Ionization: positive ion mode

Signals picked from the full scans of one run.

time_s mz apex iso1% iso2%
825 101.512 1.1e1 - -
826 100.018 1.9e1 - -
826 101.076 2.2e1 - -
827 140.998 3.9e1 - -
827 243.880 3.3e1 - -
827 165.989 1.8e1 - -
827 541.154 2.3e1 - -
828 596.573 8.1e0 - -
828 466.238 1.6e1 - -
828 336.319 7.1e0 - -
828 130.007 7.1e0 - -
828 101.972 6.1e0 - -
829 302.965 1.3e1 - -
829 282.909 6.9e0 - -
829 408.350 6.1e0 - -
829 158.962 2.2e1 - -
830 284.904 1.4e1 - -
830 182.966 3.5e1 - -
831 156.998 1.2e1 - -
831 154.964 1.1e1 - -
831 149.025 9.1e0 - -
831 506.227 9.1e0 - -
831 646.588 8.1e0 - -
831 110.023 1.5e1 - -
831 593.574 6.1e0 - -
832 142.992 1.8e1 - -
832 101.015 1.1e1 - -
833 182.963 3.5e1 - -
834 620.565 1.1e1 - -
834 153.959 8.4e0 - -
835 141.982 5.7e1 - -
835 101.079 1.7e1 - -
835 286.905 9.1e0 - -
835 243.879 4.4e1 - -
835 102.135 1.0e1 - -
835 554.548 7.1e0 - -
836 639.112 1.3e1 - -
837 100.961 8.1e0 - -
837 112.975 6.1e0 - -
837 141.000 4.5e1 - -
837 574.467 7.1e0 - -
838 144.985 1.3e1 - -
838 743.404 7.1e0 - -
838 112.524 3.1e1 - -
839 564.521 8.1e0 - -
840 243.878 4.3e1 - -
840 154.968 1.1e1 - -
840 572.450 8.1e0 - -
841 464.414 8.1e0 - -
842 158.959 2.0e1 - -
842 144.992 8.1e0 - -
842 128.957 8.1e0 - -
842 115.970 2.7e1 - -
842 286.902 1.3e1 - -
843 245.872 1.5e1 - -
843 574.373 7.1e0 - -
844 487.078 2.6e1 - -
844 100.019 1.9e1 - -
844 550.497 1.1e1 - -
844 125.975 9.1e0 - -
844 140.998 4.6e1 - -
844 445.099 3.7e1 - -
844 143.000 1.5e1 - -
844 114.021 1.0e1 - -
844 124.967 7.6e0 - -
845 223.987 2.3e1 - -
845 494.146 1.5e1 - -
845 113.521 7.1e0 - -
845 182.967 3.5e1 - -
845 526.386 7.1e0 - -
845 100.966 6.1e0 - -
846 478.430 1.4e1 - -
846 101.516 1.2e1 - -
846 137.967 1.1e1 - -
846 101.017 1.1e1 - -
846 552.535 7.1e0 - -
846 536.483 7.1e0 - -
846 576.538 6.1e0 - -
847 141.987 4.1e1 - -
847 158.009 6.1e0 - -
848 149.034 1.2e1 - -
848 658.451 6.1e0 - -
848 102.135 6.1e0 - -
848 241.882 2.0e1 - -
848 567.532 6.1e0 - -
849 335.140 3.6e1 - -
849 101.510 1.4e1 - -
849 182.965 3.3e1 - -
849 157.998 6.1e0 - -
850 115.972 2.5e1 - -
850 280.231 1.5e1 - -
851 112.522 3.6e1 - -
851 165.988 1.8e1 - -
851 100.017 1.8e1 - -
851 604.544 9.7e0 - -
851 100.958 8.1e0 - -
851 663.430 7.1e0 - -
852 576.497 1.0e1 - -
852 630.553 1.3e1 - -
852 506.430 8.1e0 - -
852 560.470 8.1e0 - -
852 101.013 8.0e0 - -
852 582.544 7.2e0 - -
852 580.508 6.1e0 - -
853 101.516 1.1e1 - -
853 113.964 1.0e1 - -
853 145.958 2.8e1 - -
853 468.443 1.2e1 - -
853 466.385 1.1e1 - -
853 546.476 7.1e0 - -
854 711.424 1.4e1 - -
854 531.368 2.8e1 - -
854 258.890 6.1e0 - -
855 518.440 8.1e0 - -
855 570.415 6.9e0 - -
855 182.968 3.1e1 - -
856 243.883 5.5e1 - -
856 115.968 2.3e1 - -
856 494.439 1.7e1 - -
856 241.880 1.6e1 - -
856 534.487 8.1e0 - -
856 337.254 6.1e0 - -
856 141.986 4.8e1 - -
856 110.025 2.0e1 - -
856 114.021 1.3e1 - -
856 481.428 6.1e0 - -
857 145.961 2.6e1 - -
857 144.983 1.9e1 - -
857 101.512 1.3e1 - -
857 552.513 1.1e1 - -
857 490.416 9.1e0 - -
857 101.077 2.3e1 - -
857 566.523 1.4e1 - -
857 633.390 9.1e0 - -
858 100.962 1.2e1 - -
858 468.407 9.1e0 - -
858 183.955 6.1e0 - -
859 284.900 2.6e1 - -
859 113.519 6.8e0 - -
859 115.973 2.5e1 - -
859 156.989 1.1e1 - -
859 523.491 6.1e0 - -
860 117.966 1.1e1 - -
861 506.438 1.1e1 - -
861 153.953 8.1e0 - -
861 142.992 2.5e1 - -
861 113.972 1.5e1 - -
861 659.601 7.1e0 - -
862 243.880 4.9e1 - -
862 540.518 1.1e1 - -
862 258.909 8.1e0 - -
862 241.880 1.7e1 - -
862 101.509 1.7e1 - -
862 539.163 1.0e1 - -
863 137.968 9.1e0 - -
863 635.582 7.1e0 - -
863 113.020 3.9e1 - -
863 145.956 2.6e1 - -
863 494.449 1.7e1 - -
863 241.886 1.3e1 - -
863 100.969 8.1e0 - -
863 550.475 7.4e0 - -
864 110.023 1.9e1 - -
865 182.969 3.2e1 - -
865 622.583 1.6e1 64 -
865 632.582 1.1e1 - -
865 154.963 6.1e0 - -
865 101.073 1.9e1 - -
865 125.971 1.2e1 - -
865 114.020 1.0e1 - -
865 609.592 7.1e0 - -
865 188.978 6.1e0 - -
866 580.532 1.9e1 - -
866 466.407 1.5e1 - -
866 452.394 1.3e1 - -
866 743.445 1.0e1 - -
866 356.285 8.1e0 - -
866 101.970 7.1e0 - -
866 101.015 1.3e1 - -
867 100.964 9.4e0 - -
867 484.482 8.7e0 - -
867 440.394 7.1e0 - -
867 593.534 6.1e0 - -
867 592.546 1.3e1 - -
868 535.479 6.5e0 - -
868 145.958 2.9e1 - -
868 594.567 1.5e1 - -
868 113.967 1.4e1 - -
868 538.508 1.0e1 - -
869 113.021 4.2e1 - -
869 505.226 3.6e1 - -
869 245.878 2.4e1 - -
869 223.985 1.9e1 - -
869 100.968 9.1e0 - -
869 648.591 8.8e0 - -
869 270.088 1.5e1 - -
870 286.899 1.5e1 - -
870 588.499 1.1e1 - -
870 466.417 1.4e1 - -
870 630.558 1.0e1 - -
870 637.611 8.3e0 - -
870 496.364 7.1e0 - -
871 186.981 4.1e1 - -
871 101.514 1.1e1 - -
871 704.643 9.1e0 - -
872 550.493 1.7e1 - -
872 518.432 1.0e1 - -
872 312.254 7.1e0 - -
872 564.529 1.3e1 - -
872 579.528 1.2e1 - -
873 182.962 3.2e1 - -
873 606.547 1.8e1 - -
873 622.589 1.7e1 - -
873 508.462 1.1e1 - -
873 541.507 9.1e0 - -
873 702.620 8.1e0 - -
873 101.972 7.8e0 - -
874 141.988 3.3e1 - -
874 534.468 1.6e1 - -
874 146.981 7.1e0 - -
874 137.965 8.9e0 - -
875 142.992 2.1e1 - -
875 565.496 1.1e1 - -
875 102.138 7.1e0 - -
875 186.979 3.4e1 - -
875 223.984 2.6e1 - -
875 494.454 1.5e1 - -
875 546.483 1.3e1 - -
875 600.514 7.1e0 - -
876 539.167 2.9e1 - -
876 634.583 1.1e1 - -
876 632.581 1.3e1 - -
876 598.598 1.1e1 - -
877 562.500 1.8e1 - -
877 646.597 1.7e1 - -
877 468.437 1.6e1 - -
877 564.514 1.6e1 - -
877 518.431 1.4e1 - -
877 101.013 7.3e0 - -
877 256.258 5.9e1 - -
877 606.558 2.0e1 - -
877 644.568 1.1e1 - -
877 662.618 9.1e0 - -
878 592.552 2.2e1 - -
878 149.026 1.2e1 - -
878 650.637 1.2e1 - -
878 574.497 1.1e1 - -
878 611.600 7.4e0 - -
878 270.087 2.8e1 - -
878 538.502 1.6e1 - -
878 483.251 1.2e1 - -
879 516.425 1.4e1 - -
879 185.985 1.1e1 - -
879 182.187 7.1e0 - -
879 338.323 7.1e0 - -
879 637.263 4.5e1 - -
879 145.960 2.7e1 - -
879 620.559 1.7e1 - -
879 271.095 1.4e1 - -
879 117.969 1.1e1 - -
879 101.016 1.1e1 - -
879 588.506 1.1e1 - -
879 256.912 1.1e1 - -
879 154.976 9.1e0 - -
879 765.401 7.8e0 - -
880 608.572 1.8e1 - -
880 509.454 1.2e1 - -
880 313.885 1.1e1 - -
880 628.530 9.1e0 - -
880 448.233 2.5e1 - -
880 592.534 2.0e1 49 -
880 480.421 1.9e1 - -
880 609.564 1.2e1 - -
880 101.016 1.1e1 - -
880 507.445 1.0e1 - -
880 561.481 9.1e0 - -
880 617.534 8.1e0 - -
881 182.966 3.3e1 - -
881 311.246 3.0e1 - -
881 138.981 1.6e1 - -
881 535.465 9.9e0 - -
881 645.574 7.5e0 - -
881 270.092 1.9e1 - -
881 495.442 1.0e1 - -
881 137.968 9.8e0 - -
882 506.444 2.4e1 - -
882 566.522 2.4e1 - -
882 590.525 2.3e1 - -
882 563.500 1.1e1 - -
883 101.077 2.5e1 - -
883 650.618 1.6e1 - -
883 482.449 2.5e1 - -
884 467.253 1.7e1 - -
884 286.895 1.4e1 - -
884 638.632 1.1e1 - -
884 188.978 9.1e0 - -
884 540.150 9.1e0 - -
885 507.238 3.5e1 - -
885 554.520 1.6e1 - -
885 427.230 8.1e0 - -
885 504.426 1.5e1 - -
885 678.662 8.1e0 - -
886 662.599 1.2e1 - -
886 156.993 1.0e1 - -
886 566.533 2.2e1 - -
886 114.016 1.1e1 - -
886 478.436 8.1e0 - -
887 540.520 2.4e1 - -
887 544.451 1.6e1 - -
887 600.499 1.3e1 - -
887 649.605 1.1e1 - -
887 563.489 1.0e1 - -
887 677.607 8.1e0 - -
887 533.459 7.1e0 - -
887 223.987 2.8e1 - -
887 522.470 2.4e1 - -
887 639.100 1.6e1 - -
887 617.529 8.1e0 - -
887 493.450 7.8e0 - -
888 311.243 2.9e1 - -
888 520.453 2.9e1 - -
888 650.605 1.5e1 - -
888 178.991 7.1e0 - -
888 620.569 2.4e1 - -
888 313.901 1.2e1 - -
889 604.545 2.8e1 - -
889 554.524 2.7e1 - -
889 165.992 2.3e1 - -
889 634.568 2.3e1 - -
889 100.964 1.3e1 - -
889 553.528 1.0e1 - -
889 125.976 7.1e0 - -
889 448.230 2.4e1 - -
889 149.022 1.0e1 - -
889 666.656 9.9e0 - -
890 142.997 2.7e1 - -
890 576.515 1.9e1 - -
890 508.237 1.4e1 - -
890 518.443 1.2e1 - -
890 494.782 1.1e1 - -
891 101.078 2.9e1 - -
891 482.446 2.1e1 - -
891 644.567 1.7e1 47 -
891 256.902 1.4e1 - -
891 483.250 8.1e0 - -
891 590.516 2.3e1 - -
891 492.430 1.8e1 - -
891 352.170 7.1e0 - -
892 608.564 3.1e1 - -
892 282.277 2.8e1 - -
892 524.495 2.5e1 - -
892 639.085 2.1e1 - -
892 468.432 1.3e1 - -
892 102.133 1.0e1 - -
892 555.526 9.1e0 - -
892 512.485 1.8e1 - -
892 637.596 1.4e1 - -
892 436.357 7.4e0 - -
893 165.987 2.4e1 - -
893 588.500 1.9e1 - -
893 470.456 1.7e1 - -
893 507.233 4.5e1 - -
893 142.992 2.9e1 - -
893 592.537 2.8e1 - -
893 544.453 1.4e1 - -
893 643.546 9.1e0 - -
894 539.165 3.5e1 - -
894 622.597 2.5e1 - -
894 482.453 2.1e1 - -
894 621.561 1.9e1 - -
894 498.462 1.8e1 - -
894 702.627 1.5e1 - -
894 567.532 1.3e1 - -
894 547.465 1.2e1 - -
894 686.604 1.1e1 - -
894 533.462 9.1e0 - -
894 102.511 9.1e0 - -
896 313.264 5.8e1 32 -
896 110.024 2.3e1 - -
896 609.577 2.1e1 - -
896 638.601 1.7e1 - -
896 547.479 1.4e1 - -
896 715.133 1.3e1 - -
896 124.967 8.7e0 - -
897 536.490 3.1e1 - -
897 562.494 2.6e1 - -
897 648.605 2.3e1 - -
897 582.556 2.1e1 - -
897 448.230 2.1e1 - -
897 467.246 1.7e1 - -
897 651.594 1.4e1 - -
897 137.970 9.8e0 - -
897 589.511 8.3e0 - -
897 662.614 2.0e1 - -
897 508.235 1.7e1 - -
898 284.899 3.9e1 - -
898 566.530 3.9e1 - -
898 578.532 2.8e1 - -
898 509.466 1.8e1 - -
898 647.391 1.8e1 - -
